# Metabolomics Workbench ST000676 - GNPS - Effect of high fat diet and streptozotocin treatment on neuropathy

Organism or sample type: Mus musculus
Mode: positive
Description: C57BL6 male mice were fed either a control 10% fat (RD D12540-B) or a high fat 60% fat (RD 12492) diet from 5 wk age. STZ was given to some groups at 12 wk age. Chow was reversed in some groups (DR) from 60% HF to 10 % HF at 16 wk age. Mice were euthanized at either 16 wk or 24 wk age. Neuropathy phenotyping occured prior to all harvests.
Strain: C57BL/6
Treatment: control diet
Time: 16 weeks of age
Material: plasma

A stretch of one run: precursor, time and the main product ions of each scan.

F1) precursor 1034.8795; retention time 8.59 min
m/e	Relative
1034.8688	546
1017.7963	63
913.0681	11
644.5878	999
413.2625	135

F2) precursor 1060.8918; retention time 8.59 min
m/e	Relative
1060.8801	513
1000.5753	16
731.4810	12
670.6095	999
668.4639	13
413.2686	48

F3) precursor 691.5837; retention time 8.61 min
m/e	Relative
691.5850	331
413.2664	999
301.1411	327

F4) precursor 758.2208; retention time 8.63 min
m/e	Relative
758.2236	999
503.1060	103
429.0884	74
415.0400	38
400.9866	6
355.0697	41
341.0186	49
326.9630	8
295.1041	6
281.0512	120
221.0840	23
207.0335	8
184.0732	69
147.0649	11

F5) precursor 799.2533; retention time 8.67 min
m/e	Relative
799.2469	999
755.4402	12
739.4318	9
737.4399	56
736.1239	13
687.4949	11
659.6131	8
525.4102	16
521.4961	15
521.4683	9
413.2713	10
409.3094	12
392.2875	352
391.2831	390
280.1647	13
279.1541	27
261.1494	19
184.0717	29
168.0333	8
167.0322	33
150.0254	17
149.0218	100
59.0622	51

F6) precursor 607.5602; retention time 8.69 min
m/e	Relative
607.5644	999
590.5911	20
590.5562	64
590.5396	20
590.4991	27
589.6158	166
589.5572	527
589.4991	27
575.5464	66
547.9093	19
543.5044	19
495.2633	111
495.2026	18
413.2576	22
370.3576	16
369.3669	16
369.3370	16
339.2727	36
337.2783	389
337.1820	20
329.2495	20
322.3152	20
301.1422	65
279.1267	18
277.2623	18
267.2975	28
266.2876	33
263.2549	16
263.2349	52
245.2357	26
217.0954	56
207.1794	16
149.1395	14
123.1195	18
71.0890	24
59.0631	33

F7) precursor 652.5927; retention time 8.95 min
m/e	Relative
634.6403	999
633.6337	12
632.6335	26
616.6300	99
604.6269	22
284.2846	11
283.2821	23
282.2775	18
266.2740	65
265.2707	181
264.2676	137
253.2693	17
252.2673	15

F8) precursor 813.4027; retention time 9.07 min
m/e	Relative
813.4047	999
711.3754	247
710.3878	13
709.3751	20
695.3536	7
184.0720	48

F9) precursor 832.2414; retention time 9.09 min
m/e	Relative
832.2386	999
815.2060	8
773.5046	37
772.1032	7
649.5142	29
577.1279	14
503.1035	30
429.3193	12
429.0884	30
415.0350	23
400.9826	6
369.3518	48
355.0697	163
341.0187	18
295.1018	7
281.0494	47
266.9996	7
221.0841	27
207.0321	6
184.0728	20

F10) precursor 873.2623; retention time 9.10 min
m/e	Relative
873.2672	999
856.7246	9
855.7285	10
814.6274	5
813.5587	5
813.4250	18
813.2493	6
791.5793	6
786.5996	368
771.2657	6
767.5222	6
758.5631	15
616.1796	7
604.5469	7
576.4982	5
268.9753	16
184.0719	40
59.0632	36

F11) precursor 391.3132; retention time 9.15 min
m/e	Relative
279.1590	95
261.1485	27
167.0332	147
149.0226	999
121.0281	16
113.1328	27
71.0867	31
57.0728	17

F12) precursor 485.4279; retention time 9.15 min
m/e	Relative
485.4316	999
384.3475	80
384.3232	40
383.1379	134
356.8807	52
301.1382	261
138.9078	48
128.9540	124
88.1157	51
59.0625	277
